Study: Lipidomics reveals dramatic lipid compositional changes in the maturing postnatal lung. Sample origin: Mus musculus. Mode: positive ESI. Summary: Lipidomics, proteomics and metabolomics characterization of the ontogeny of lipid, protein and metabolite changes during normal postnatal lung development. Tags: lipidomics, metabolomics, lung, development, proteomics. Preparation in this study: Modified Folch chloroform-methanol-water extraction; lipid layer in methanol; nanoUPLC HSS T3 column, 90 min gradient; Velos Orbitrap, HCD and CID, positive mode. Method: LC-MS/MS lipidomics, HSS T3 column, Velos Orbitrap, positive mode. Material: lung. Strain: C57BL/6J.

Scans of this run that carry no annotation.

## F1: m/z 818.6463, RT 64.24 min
MZ;norm. int.
800.7542;7
759.6501;5
185.9817;10
185.0075;22
183.9933;100

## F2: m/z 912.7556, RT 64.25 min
MZ;norm. int.
912.7487;15
895.7720;59
894.9991;13
877.7639;15
854.6199;22
853.6034;12
639.4714;6
638.5389;7
625.6157;22
624.6549;7
617.4646;6
615.4495;100
613.3077;6
599.4950;77
589.5535;15
567.5847;9
566.4740;11
549.5913;5

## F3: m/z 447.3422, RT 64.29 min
MZ;norm. int.
431.0531;5
307.1124;33
289.0107;100
148.9166;5
141.0660;58
99.0873;17
85.0659;19

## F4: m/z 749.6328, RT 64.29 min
MZ;norm. int.
705.4960;4
626.5761;5
387.2866;12
186.0757;9
185.0753;22
184.0718;100

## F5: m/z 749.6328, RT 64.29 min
MZ;norm. int.
732.5789;31
705.5298;65
626.5965;27
609.6281;21
390.2783;41
387.3176;43
386.3834;4
385.2615;4
366.2829;5
365.2764;9
364.2397;100
361.2153;8
186.1017;6
185.0449;14
184.0412;56

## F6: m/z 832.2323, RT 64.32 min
MZ;norm. int.
429.0850;6
418.9914;6
415.0337;22
400.9817;8
359.0255;31
355.0673;100
344.9736;11
341.0153;12
299.0593;53
285.0076;29
281.0489;26
239.0930;24
225.0409;19
221.0825;37
184.0717;8
167.0541;11
149.0437;31

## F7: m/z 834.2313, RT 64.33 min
MZ;norm. int.
417.0321;17
415.0331;16
361.0229;17
359.0252;33
357.0652;61
356.0679;47
355.0672;100
301.0569;23
300.0594;22
299.0592;59
285.0072;35
281.0484;29
239.0930;36
225.0412;30
221.0824;53
184.0718;21
167.0540;20
149.0437;46

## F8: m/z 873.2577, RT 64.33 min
MZ;norm. int.
856.8967;12
855.7406;33
854.8083;41
837.6608;9
830.3765;9
829.7517;10
814.6805;22
813.6289;53
731.5918;12
718.1512;10
689.5555;9
688.7067;22
687.7196;54
599.5345;100
573.4472;14
488.3925;9
185.0358;21
183.9761;87

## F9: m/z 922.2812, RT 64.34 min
MZ;norm. int.
904.7631;3
903.3999;6
815.2500;4
607.0887;5
533.0659;5
519.1664;4
503.0679;4
459.1014;5
445.0287;6
429.0314;7
385.1036;5
371.0847;9
355.0441;12
341.0322;5
311.0690;14
281.0076;7
237.0056;100
206.9717;7

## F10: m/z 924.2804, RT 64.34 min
MZ;norm. int.
311.0962;5
239.0741;19
238.0780;24
237.0775;100
225.0411;3
223.0622;7

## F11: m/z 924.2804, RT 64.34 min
MZ;norm. int.
905.2646;9
817.0385;7
609.1539;5
535.1661;4
461.1474;4
447.1305;4
429.0692;5
385.0610;5
371.1226;7
357.1230;7
355.9779;4
355.0765;7
311.0680;11
281.0347;5
238.9924;19
238.0778;26
236.9864;100
207.0506;7

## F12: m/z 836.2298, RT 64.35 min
MZ;norm. int.
652.5959;29
361.0234;35
359.0598;21
358.0649;36
357.0649;100
356.0681;48
355.0674;52
301.0570;37
300.0596;26
299.0594;46
287.0050;23
285.0079;23
239.0929;28
225.0412;20
223.0795;23
221.0825;34
184.0716;19
149.0437;54

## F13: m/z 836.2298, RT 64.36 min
MZ;norm. int.
819.1370;18
777.5780;27
776.5786;42
507.1309;15
506.1912;11
505.0970;17
431.0261;14
358.9939;31
357.9913;42
357.0198;100
356.0569;54
355.0287;56
284.0003;8
283.0012;23
282.0753;16
280.9930;17
268.9544;11
267.0335;8

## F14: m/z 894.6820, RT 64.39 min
MZ;norm. int.
876.8768;8
835.5540;5
753.6688;8
709.5631;29
637.2806;3
357.0149;3
355.0519;5
340.9727;3
184.9478;6
183.9948;100

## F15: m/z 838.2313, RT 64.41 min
MZ;norm. int.
779.6094;44
778.6533;100
654.6436;3
360.0950;3
359.0142;10
358.0509;9
357.0350;13
356.0204;5
355.0419;3
283.0312;3

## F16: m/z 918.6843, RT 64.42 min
MZ;norm. int.
901.8485;29
900.7515;82
899.9513;39
859.7169;43
858.6239;62
734.6454;24
733.7180;100
661.6490;25
645.5345;44
637.4999;26
632.5803;50
621.6382;25
619.3771;24
614.5177;35
606.4923;36
589.5895;32
575.4658;24
552.3831;30

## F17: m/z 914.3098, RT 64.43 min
MZ;norm. int.
897.7780;7
896.7373;35
895.7942;10
871.5615;3
855.6488;100
854.6851;23
851.8214;3
795.7281;4
794.6779;7
765.5471;4
764.6265;5
731.6516;15
617.5770;4
616.5062;12
615.5040;11
600.5741;6
599.6761;5
556.3563;9

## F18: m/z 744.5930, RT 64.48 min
MZ;norm. int.
727.6329;100
726.5356;9
709.5967;19
603.5370;54
395.3354;10
389.2604;7
183.9970;31

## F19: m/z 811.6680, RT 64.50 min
MZ;norm. int.
794.6393;3
793.7128;18
752.5957;27
751.6018;23
670.6388;5
628.5864;3
627.6665;3
392.2799;4
184.0195;100

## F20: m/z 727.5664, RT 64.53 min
MZ;norm. int.
727.5657;41
709.5275;58
696.5671;15
695.5421;40
671.5074;9
645.4474;13
631.4722;8
617.4628;9
603.4207;9
577.4127;10
543.4564;10
535.4275;7
531.4952;19
517.4451;10
475.3858;7
395.3138;10
237.0295;9
197.0130;100

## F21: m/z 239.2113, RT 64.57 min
MZ;norm. int.
222.1200;33
221.1337;100
197.0102;6
196.0883;15
182.1127;41
178.1912;3
164.0855;13
138.1017;9
124.0899;16

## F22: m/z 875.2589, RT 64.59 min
MZ;norm. int.
857.8149;8
856.7418;7
843.9078;6
832.6725;49
831.7177;62
831.0743;12
815.5718;15
752.6926;11
751.6349;4
734.6603;69
733.7013;100
713.6721;4
690.8215;4
601.5380;29
571.5728;4
416.2506;4
274.9545;4
184.0555;17

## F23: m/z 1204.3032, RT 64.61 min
MZ;norm. int.
1113.9807;17
949.3744;26
838.4873;20
815.4291;16
781.8453;25
740.4147;16
682.2784;16
547.3638;16
519.1613;28
503.2930;29
445.2180;33
429.2225;94
371.0978;78
355.1125;100
341.0386;58
327.0510;15
281.1585;27
266.9327;27

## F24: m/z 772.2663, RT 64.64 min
MZ;norm. int.
369.1190;8
355.0676;11
313.1118;4
299.0596;56
295.1013;23
285.0077;4
281.0491;28
239.0932;67
227.0206;7
225.0411;96
221.0827;100
209.0099;4
184.0720;37
167.0543;24
149.0438;63

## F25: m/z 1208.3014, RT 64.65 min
MZ;norm. int.
1172.9081;21
1158.1324;18
834.4584;100
819.9220;15
795.5107;19
752.5334;40
632.6743;40
576.4961;26
447.1671;47
445.1945;30
429.2599;42
374.2729;26
371.1307;20
356.0574;18
355.1614;42
343.0230;29
341.1381;15
282.1859;16

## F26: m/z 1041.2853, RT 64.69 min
MZ;norm. int.
1025.3060;19
1024.0530;41
1022.8323;28
997.1470;21
992.5441;28
982.8413;34
981.8882;21
978.3094;42
977.4688;29
964.2949;100
900.6609;26
862.3730;19
837.8187;38
786.5402;21
716.7480;17
661.4464;18
578.2244;19
433.4559;17

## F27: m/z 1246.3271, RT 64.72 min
MZ;norm. int.
1238.9921;12
1068.3712;9
961.6000;16
931.2346;23
919.4109;21
918.4834;100
841.2950;70
840.1409;24
838.0134;18
834.2670;22
816.6643;13
811.4369;18
785.7076;12
763.8970;20
664.4807;30
637.6366;20
627.4357;23
621.3805;24

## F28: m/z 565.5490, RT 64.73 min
MZ;norm. int.
547.5032;30
477.1817;10
371.0296;11
309.2463;100
297.2462;42
291.2647;31
281.1913;25
267.2552;9
257.2523;11
253.2179;55
239.2020;9
211.2040;9
197.0929;17
183.1486;26
169.1964;29
155.0977;20
141.0202;22
127.1119;18

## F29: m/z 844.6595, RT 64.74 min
MZ;norm. int.
826.7164;10
785.6782;5
703.5902;10
659.6021;20
185.9704;12
184.9577;26
183.9912;100

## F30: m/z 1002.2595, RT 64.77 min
MZ;norm. int.
985.5142;11
984.7799;11
983.8358;12
609.5977;16
462.0128;11
431.0558;16
418.0952;15
417.3322;22
373.0742;14
357.0229;11
342.9656;14
315.1488;15
313.0796;17
312.1260;13
240.0315;24
238.9603;100
238.0641;46
237.0068;75

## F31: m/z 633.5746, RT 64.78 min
MZ;norm. int.
615.6342;100
614.6593;100
603.7123;12
602.6702;11
559.5944;6
377.3139;7
369.4072;7
368.3678;7
349.2948;11
321.2637;17
293.2387;20
282.3133;10
275.2159;4
267.2841;6
265.2391;35
264.2261;97
247.1782;3
239.2307;4

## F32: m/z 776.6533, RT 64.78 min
MZ;norm. int.
759.3231;19
758.5555;38
653.7198;13
652.6144;100
635.5570;83
623.6080;8
392.2363;46
390.2094;12
385.2756;25
371.1766;10
370.0946;5
297.1559;6
296.1139;5
294.8953;7
223.0855;8
222.0110;7
220.9987;8
183.9931;55

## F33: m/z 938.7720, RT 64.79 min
MZ;norm. int.
640.3909;4
520.3988;6
311.0970;4
305.9789;7
264.2653;4
239.0737;15
238.0783;24
237.0775;100
225.0407;3
223.0618;4
184.0715;10

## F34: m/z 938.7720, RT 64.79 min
MZ;norm. int.
921.7358;100
920.8234;51
903.8438;64
879.6854;22
878.6500;30
651.5870;45
641.6143;25
639.4931;56
625.5536;30
623.6290;31
617.5410;37
615.5719;17
593.5648;22
592.4662;21
591.4727;34
239.0199;23
238.0675;34
237.0118;92

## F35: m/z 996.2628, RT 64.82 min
MZ;norm. int.
963.3572;5
607.1462;6
533.2238;4
519.1570;3
503.1527;13
459.1376;5
445.0488;8
429.1056;15
414.9882;3
385.0820;8
371.0937;7
355.0032;16
340.9858;8
311.1034;20
281.0486;8
237.7761;4
237.0184;100
207.0190;9

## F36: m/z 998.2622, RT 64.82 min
MZ;norm. int.
766.3511;3
356.0719;4
355.0689;3
327.6733;3
316.2971;4
311.0981;3
239.0747;15
238.0778;20
237.0774;100
227.2131;3
225.0404;3
223.0623;7
142.0216;3

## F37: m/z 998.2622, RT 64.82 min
MZ;norm. int.
965.3463;7
815.7166;7
608.4172;9
533.1774;8
505.1797;7
503.1315;7
429.2037;8
385.1898;6
370.9716;7
357.0768;13
356.0206;6
355.0604;10
312.1083;6
311.1441;12
281.0235;8
239.0527;25
238.0988;28
237.0116;100

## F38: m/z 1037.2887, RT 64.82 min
MZ;norm. int.
1005.7130;19
985.6969;21
978.7678;54
918.9205;100
872.9089;33
863.5107;33
844.4672;28
825.9818;57
775.8740;75
710.5499;26
665.4741;65
649.5172;29
642.5718;19
456.4295;22
455.5231;53
412.3764;50
387.0784;22
386.2107;89

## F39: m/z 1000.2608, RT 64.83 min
MZ;norm. int.
938.0049;9
905.5659;6
830.2045;7
782.8758;7
630.7525;7
409.0466;7
239.0743;39
238.0779;30
237.0774;100
223.0621;8
162.0141;6
104.9174;6

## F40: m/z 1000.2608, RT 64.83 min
MZ;norm. int.
817.7650;13
816.7634;25
607.6412;18
462.0950;11
433.1156;10
431.0568;25
430.1588;12
372.1092;11
356.0445;11
355.1544;11
343.0281;15
313.0974;12
312.0558;11
311.0052;12
240.1443;14
239.0738;63
238.0570;50
236.9906;100

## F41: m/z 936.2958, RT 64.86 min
MZ;norm. int.
829.1959;3
755.1630;3
681.2228;3
607.2147;7
533.1447;5
459.1103;6
445.1343;6
429.0169;7
385.1260;7
371.0320;9
355.0173;11
341.1486;5
311.0079;14
280.9609;5
266.9825;3
236.9817;100
206.9626;8

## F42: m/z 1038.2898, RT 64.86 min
MZ;norm. int.
1030.9821;34
1023.0031;95
1022.0546;37
991.1001;32
981.6445;26
977.2042;20
963.2465;100
888.8046;23
882.6084;28
857.9180;37
815.9750;31
438.4148;25
429.2665;45
413.2862;39
412.3353;76
387.2574;81
354.9528;22
251.0738;24

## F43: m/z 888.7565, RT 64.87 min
MZ;norm. int.
888.7607;5
705.5724;18
683.5942;3
601.5123;16
591.4954;14
589.4783;13
511.9318;3
380.4362;3
277.8457;4
271.2229;6
231.0010;3
184.0717;100
161.1350;3
146.9808;10
124.9995;4
122.0332;3
109.1006;7
107.0855;4

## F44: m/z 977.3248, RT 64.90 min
MZ;norm. int.
959.8951;100
945.6804;54
940.8077;42
837.6523;23
835.8046;22
724.5791;27
695.4796;44
685.3712;28
653.1243;22
632.8010;23
623.6433;25
605.4492;32
602.7053;22
584.6321;49
558.6337;24
528.3655;37
402.2263;23
388.2738;27

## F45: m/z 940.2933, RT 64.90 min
MZ;norm. int.
922.4789;19
881.5929;26
880.5994;9
877.6993;9
757.9739;9
642.4622;9
575.6237;7
373.1511;9
371.1054;8
357.0634;12
313.1180;12
311.9942;8
311.2131;8
240.0904;13
238.9749;58
238.0046;59
236.9946;100
206.9304;12

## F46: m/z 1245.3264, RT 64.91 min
MZ;norm. int.
1227.6703;43
1226.7932;17
1187.0438;26
1171.2142;14
1167.1956;28
998.7402;17
981.6102;19
980.9226;30
930.7549;17
918.0270;21
908.6842;15
841.0028;27
838.0603;25
837.3914;100
670.6119;18
613.4674;15
563.5436;23
386.1404;20

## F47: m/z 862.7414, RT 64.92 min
MZ;norm. int.
589.4771;6
575.5008;14
565.4756;8
549.4815;6
389.3016;4
271.2235;4
207.9964;5
185.0751;4
184.0719;100
146.9809;4
123.1157;3
121.0998;3
109.1004;5
95.0851;7

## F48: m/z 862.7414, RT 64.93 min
MZ;norm. int.
845.6589;20
844.6809;11
827.6917;4
804.7538;4
803.6265;16
677.6147;4
617.5229;25
591.4948;25
590.4766;5
589.5533;90
575.5028;100
565.4537;80
563.4514;49
549.4651;80
547.4858;4
542.5332;4
474.4278;17
183.9710;4

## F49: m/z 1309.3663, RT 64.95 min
MZ;norm. int.
1274.3394;19
1260.3065;100
1259.2502;16
1249.8667;3
1244.2493;8
1195.2673;5
1147.8757;6
1125.7487;14
799.2635;18
725.9431;19
578.3887;4
503.1156;19

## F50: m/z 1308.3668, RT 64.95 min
MZ;norm. int.
1291.0785;18
1290.2374;30
1273.4030;29
1263.9916;14
1259.1844;100
1257.0134;8
1243.1385;17
1242.5144;9
1146.9010;11
901.2371;8
705.6400;9
651.1286;12
627.4344;9
460.1516;4
445.0658;17
429.2261;25
357.3534;6
355.1207;22

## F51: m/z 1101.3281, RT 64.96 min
MZ;norm. int.
311.0949;3
239.0739;14
238.0781;21
237.0774;100
225.0415;5
223.0617;17
163.0595;5
149.0437;4

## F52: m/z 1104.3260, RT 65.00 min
MZ;norm. int.
312.0994;4
311.0957;6
240.0751;6
239.0741;36
238.0780;37
237.0774;100
225.0577;3
223.0620;6
163.0597;4

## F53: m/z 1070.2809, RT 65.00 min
MZ;norm. int.
1038.6263;6
756.1665;5
682.1425;7
607.1713;6
459.1275;8
446.1800;5
430.0350;10
429.0529;11
386.1857;5
371.0714;8
356.1146;9
355.1099;17
341.9487;6
341.0645;11
311.1076;21
281.0428;6
237.9814;37
237.0144;100

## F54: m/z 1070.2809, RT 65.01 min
MZ;norm. int.
829.1659;4
755.1539;6
681.2221;4
607.1638;9
533.0430;8
503.0404;7
459.1723;7
444.9717;11
429.0190;13
385.0335;8
371.0435;13
354.9831;19
340.9127;7
311.0117;17
280.9601;9
266.9388;5
236.9833;100

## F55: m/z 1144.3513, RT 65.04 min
MZ;norm. int.
1126.9929;19
1126.1277;13
1100.8264;16
1095.4935;33
1067.4084;10
1019.1221;12
850.5081;16
718.6790;8
547.7190;14
519.2086;21
503.4168;33
445.1298;37
429.1100;70
365.2457;10
355.1059;100
296.9809;22
281.0592;16
250.9199;9

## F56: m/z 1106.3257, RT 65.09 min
MZ;norm. int.
1057.3445;100
1056.5454;19
239.0786;3

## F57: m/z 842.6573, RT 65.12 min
MZ;norm. int.
825.8301;10
702.7522;15
184.9669;18
184.0054;100

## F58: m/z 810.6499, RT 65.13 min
MZ;norm. int.
793.5798;57
775.7018;4
751.6163;10
669.6661;3
623.5417;4
621.4713;19
565.4772;3
537.4327;6
513.3914;13
493.3907;3
491.3911;100
489.4101;17
285.1612;6
267.2156;4
184.0333;14

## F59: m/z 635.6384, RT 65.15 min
MZ;norm. int.
635.6448;7
617.6361;12
370.3921;3
285.2863;3
284.2837;16
283.2805;24
282.2771;11
269.3012;7
268.2980;10
267.2766;12
266.2735;64
265.2702;100
264.2666;49
254.2732;7
253.2702;11
252.2667;7

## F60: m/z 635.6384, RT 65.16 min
MZ;norm. int.
618.3565;5
617.6274;100
616.6821;38
615.6854;5
605.6732;13
604.6628;5
370.3539;4
284.2396;3
283.2280;6
282.2616;3
268.2546;4
267.2355;5
266.2480;28
265.2255;43
264.2290;23
